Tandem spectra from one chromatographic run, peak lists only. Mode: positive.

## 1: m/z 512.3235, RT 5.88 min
ProductMz Rel. Int.
 103.0761     0.082
 117.0906     0.177
 131.1057     0.077
 147.1020     0.071
 161.1180     0.049
 201.1263     0.047
 475.2826     0.032
 498.5016     0.035
 498.5790     0.031
 507.4928     0.111
 509.3087     0.084
 509.8234     0.072
 510.3481     0.059
 512.3245     1.000

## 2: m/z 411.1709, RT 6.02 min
ProductMz Rel. Int.
 225.1495     0.046
 241.1474     0.083
 243.1567     0.046
 259.1550     0.039
 261.1756     0.112
 279.1915     0.050
 287.1890     0.077
 305.2013     0.063
 314.2073     0.073
 331.2113     0.313
 332.2234     0.064
 349.2270     0.063
 393.1618     0.280
 411.1714     1.000

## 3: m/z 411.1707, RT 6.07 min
ProductMz Rel. Int.
 131.1098     0.086
 157.0027     0.076
 223.1368     0.143
 241.1512     0.136
 243.1618     0.074
 251.9943     0.077
 261.1766     0.218
 287.1839     0.082
 305.1988     0.147
 329.1956     0.089
 331.2167     0.328
 349.2306     0.236
 393.1654     0.236
 411.1739     1.000

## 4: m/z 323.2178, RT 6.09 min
ProductMz Rel. Int.
 149.0119     0.271
 216.1814     0.030
 251.0940     0.195
 260.1229     0.146
 265.1700     0.162
 267.8996     0.111
 286.1867     0.033
 287.9659     0.136
 304.8610     0.102
 321.2416     0.077
 323.2224     1.000

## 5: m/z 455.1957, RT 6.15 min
ProductMz Rel. Int.
 220.0894     0.104
 243.1596     0.113
 259.1581     0.091
 261.2422     0.103
 277.1721     0.098
 318.2082     0.092
 331.2323     0.093
 358.0749     0.105
 373.2024     0.129
 374.2054     0.143
 392.1830     0.113
 419.1749     0.093
 437.1874     1.000
 438.2006     0.182

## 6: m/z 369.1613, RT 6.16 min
ProductMz Rel. Int.
 136.9204     0.120
 154.9305     0.040
 172.9415     0.250
 174.9373     0.073
 190.9529     0.335
 191.1250     0.047
 192.9489     0.051
 202.1239     0.043
 208.9609     0.051
 275.1174     0.047
 321.1311     0.058
 333.1450     0.079
 351.1511     0.144
 369.1643     1.000

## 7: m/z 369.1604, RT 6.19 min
ProductMz Rel. Int.
 136.9198     0.162
 154.9332     0.115
 172.9439     0.091
 185.1686     0.067
 190.9536     0.484
 192.9578     0.065
 207.1013     0.083
 208.9633     0.082
 228.8767     0.060
 260.1989     0.060
 333.1474     0.107
 345.2298     0.067
 351.1456     0.108
 369.1624     1.000

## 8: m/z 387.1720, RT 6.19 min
ProductMz Rel. Int.
 136.9209     0.098
 154.9337     0.150
 190.9533     0.116
 208.9706     0.089
 212.9167     0.104
 267.2221     0.147
 268.2329     0.084
 333.1452     0.086
 351.1560     0.126
 369.1192     0.081
 369.1605     1.000
 370.1674     0.215
 371.1646     0.105
 387.1734     0.673

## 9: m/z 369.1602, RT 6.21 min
ProductMz Rel. Int.
 123.1103     0.069
 136.9176     0.077
 154.9646     0.082
 172.9387     0.221
 190.9539     0.410
 207.0572     0.106
 208.9615     0.242
 210.8681     0.066
 269.1766     0.071
 333.1429     0.104
 344.8773     0.120
 367.2248     0.071
 367.3055     0.088
 369.1613     1.000

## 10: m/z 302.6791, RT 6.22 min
ProductMz Rel. Int.
 119.0238     0.397
 175.9318     0.434
 189.0994     0.420
 189.1593     0.888
 190.0875     0.410
 194.1126     0.414
 222.1355     0.373
 222.9085     0.349
 255.0336     0.359
 261.7326     0.305
 271.1708     0.586
 293.7748     0.332
 301.1656     0.936
 302.6788     1.000

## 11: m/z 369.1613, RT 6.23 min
ProductMz Rel. Int.
 107.0701     0.080
 142.9400     0.068
 154.9361     0.184
 172.9386     0.186
 190.9525     0.420
 192.9464     0.094
 208.9585     0.124
 280.9258     0.103
 283.2586     0.111
 290.9238     0.065
 333.0902     0.080
 333.1454     0.073
 351.1376     0.065
 369.1653     1.000

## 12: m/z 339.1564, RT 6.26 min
ProductMz Rel. Int.
 142.9356     0.164
 170.1506     0.150
 170.9829     0.154
 247.1738     0.150
 249.1194     0.150
 257.1412     0.166
 276.1575     0.144
 279.1204     0.152
 306.0732     0.161
 313.2326     0.172
 316.1420     0.148
 337.1022     0.191
 337.1718     0.141
 339.1580     1.000

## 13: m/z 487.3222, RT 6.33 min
ProductMz Rel. Int.
 121.1435     0.047
 151.1037     0.060
 152.0576     0.062
 161.0635     0.052
 231.1261     0.053
 239.1502     0.101
 314.2097     0.059
 407.3400     0.102
 408.3648     0.047
 427.2273     0.046
 428.8364     0.067
 455.2230     0.055
 464.2774     0.050
 487.3224     1.000

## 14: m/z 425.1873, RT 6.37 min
ProductMz Rel. Int.
 174.9357     0.106
 176.0660     0.062
 192.9473     0.068
 228.9703     0.062
 301.2010     0.070
 311.1941     0.072
 345.2248     0.070
 357.1425     0.063
 389.1682     0.114
 393.2528     0.061
 407.1815     0.501
 408.1768     0.134
 419.1737     0.068
 425.1882     1.000

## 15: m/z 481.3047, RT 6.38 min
ProductMz Rel. Int.
 133.0853     0.259
 155.1004     0.179
 166.0972     0.250
 169.0832     0.199
 189.0458     0.210
 195.8752     0.206
 221.1369     0.179
 241.1414     0.204
 262.1251     0.195
 329.1892     0.186
 337.1676     0.419
 390.8143     0.219
 399.3030     0.288
 481.3012     1.000

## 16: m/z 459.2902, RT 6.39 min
ProductMz Rel. Int.
 164.1071     0.274
 192.1804     0.207
 234.9384     0.217
 283.1724     0.417
 293.1411     0.296
 307.1871     0.278
 309.2760     0.313
 315.1581     0.207
 315.3330     0.237
 345.2253     0.211
 425.2029     0.244
 435.2169     0.209
 437.2361     0.217
 459.2897     1.000

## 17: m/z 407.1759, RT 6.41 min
ProductMz Rel. Int.
 137.1328     0.625
 153.1280     0.708
 227.0316     0.594
 228.9768     1.000
 271.1370     0.448
 308.9005     0.698
 310.1489     0.594
 330.0894     0.469
 339.3861     0.490
 346.1862     0.458
 363.2338     0.505
 370.8964     0.500
 386.8886     0.771
 389.1686     0.870

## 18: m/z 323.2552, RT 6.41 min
ProductMz Rel. Int.
 183.0762     0.136
 189.0424     0.033
 207.1020     0.057
 213.1884     0.056
 234.9280     0.036
 240.2280     0.012
 251.2589     0.019
 282.2444     0.023
 283.2595     0.037
 323.2524     1.000

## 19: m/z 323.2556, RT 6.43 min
ProductMz Rel. Int.
 143.1079     0.126
 171.0789     0.113
 179.1032     0.126
 183.0748     0.230
 199.1677     0.126
 207.0533     0.135
 265.2339     0.140
 267.1545     0.129
 272.0070     0.207
 277.1016     0.132
 283.2508     0.119
 305.2373     0.116
 311.8490     0.198
 323.2547     1.000

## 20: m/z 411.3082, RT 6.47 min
ProductMz Rel. Int.
  89.0579     0.044
 151.1003     0.042
 157.9965     0.042
 227.1398     0.047
 305.0975     0.044
 307.1090     0.031
 349.0148     0.033
 368.8639     0.039
 387.8892     0.034
 389.1768     0.042
 393.2076     0.047
 399.9586     0.034
 409.2654     0.040
 411.3047     1.000

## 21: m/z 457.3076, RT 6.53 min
ProductMz Rel. Int.
  89.0605     0.049
 133.0852     0.086
 155.1029     0.035
 277.0984     0.044
 283.2642     0.045
 291.0947     0.035
 333.1879     0.036
 335.1916     0.035
 352.7247     0.031
 377.2074     0.033
 378.2644     0.034
 451.2089     0.042
 455.3259     0.034
 457.3143     1.000

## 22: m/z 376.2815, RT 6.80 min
ProductMz Rel. Int.
 149.0344     0.092
 170.1141     0.096
 191.1498     0.071
 225.2148     0.086
 235.1093     0.118
 237.0616     0.099
 283.2611     0.088
 291.9979     0.087
 293.0884     0.076
 307.1137     0.087
 321.1157     0.190
 338.1684     0.093
 342.1339     0.097
 376.2834     1.000

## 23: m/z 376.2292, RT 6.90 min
ProductMz Rel. Int.
 145.0495     0.118
 182.0720     0.076
 189.0840     0.123
 195.1237     0.150
 196.0934     0.091
 257.1107     0.166
 283.2617     0.419
 301.1847     0.086
 308.6960     0.077
 310.1848     0.083
 319.0991     0.108
 374.2216     0.115
 374.3086     0.083
 376.2304     1.000

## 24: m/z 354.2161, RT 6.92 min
ProductMz Rel. Int.
 115.0820     0.113
 204.0846     0.272
 221.1873     0.103
 226.1054     0.146
 233.0728     0.109
 245.0718     0.222
 263.2318     0.290
 279.0648     0.114
 282.2895     0.122
 283.2598     0.376
 295.0945     0.133
 331.2943     0.105
 332.2035     0.127
 354.2178     1.000

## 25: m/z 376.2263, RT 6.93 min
ProductMz Rel. Int.
  89.0576     0.125
 115.0769     0.135
 168.0606     0.153
 181.0444     0.123
 182.0690     0.122
 201.0439     0.130
 213.0845     0.136
 235.0960     0.156
 263.0776     0.119
 283.2587     0.208
 307.0985     0.115
 323.1932     0.132
 332.2107     0.146
 376.2316     1.000

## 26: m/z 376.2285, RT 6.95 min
ProductMz Rel. Int.
 157.0166     0.108
 203.0347     0.169
 204.0818     0.245
 235.0965     0.137
 245.0795     0.100
 248.1037     0.107
 257.1107     0.212
 259.1086     0.121
 283.2575     0.197
 283.3053     0.142
 301.6785     0.147
 323.2116     0.193
 354.7183     0.105
 376.2304     1.000

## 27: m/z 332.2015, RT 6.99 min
ProductMz Rel. Int.
 160.0570     0.397
 182.0703     0.237
 191.0726     0.268
 203.1295     0.187
 204.0767     0.227
 213.0883     0.750
 219.0582     0.144
 223.0475     0.178
 239.2367     0.212
 279.1685     0.396
 283.2594     0.158
 310.6851     0.171
 313.2752     0.189
 332.2040     1.000

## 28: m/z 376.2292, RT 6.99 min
ProductMz Rel. Int.
 182.0727     0.155
 189.0433     0.100
 204.0812     0.452
 219.0511     0.125
 219.2118     0.104
 248.1114     0.161
 251.1496     0.120
 257.1123     0.128
 263.0848     0.117
 267.0680     0.095
 283.2652     0.300
 284.2650     0.088
 293.1307     0.085
 376.2318     1.000

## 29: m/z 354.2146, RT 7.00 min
ProductMz Rel. Int.
 135.1145     0.094
 145.0536     0.148
 160.0550     0.162
 182.0694     0.471
 183.0446     0.086
 219.0507     0.137
 226.0952     0.325
 247.0864     0.151
 279.1677     0.089
 295.1673     0.094
 308.9017     0.104
 331.2952     0.096
 335.1834     0.099
 354.2151     1.000

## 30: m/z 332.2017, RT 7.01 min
ProductMz Rel. Int.
  81.0729     0.192
 160.0619     0.253
 213.0873     0.158
 219.0485     0.362
 235.8967     0.231
 245.0632     0.168
 257.0691     0.117
 279.1749     0.142
 283.2633     0.273
 285.1784     0.128
 313.2811     0.196
 314.2036     0.160
 315.2483     0.198
 332.2031     1.000

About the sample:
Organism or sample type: Homo sapiens
MS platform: maXis
Study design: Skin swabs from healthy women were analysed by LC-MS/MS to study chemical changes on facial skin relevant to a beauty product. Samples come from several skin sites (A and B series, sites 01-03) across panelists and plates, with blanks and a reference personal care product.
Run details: extract: ethanol-water 1:1; method: C18 reverse phase, ESI positive, maXis; material: facial skin swab; clinical group: healthy
Dataset: Shiseido skin samples
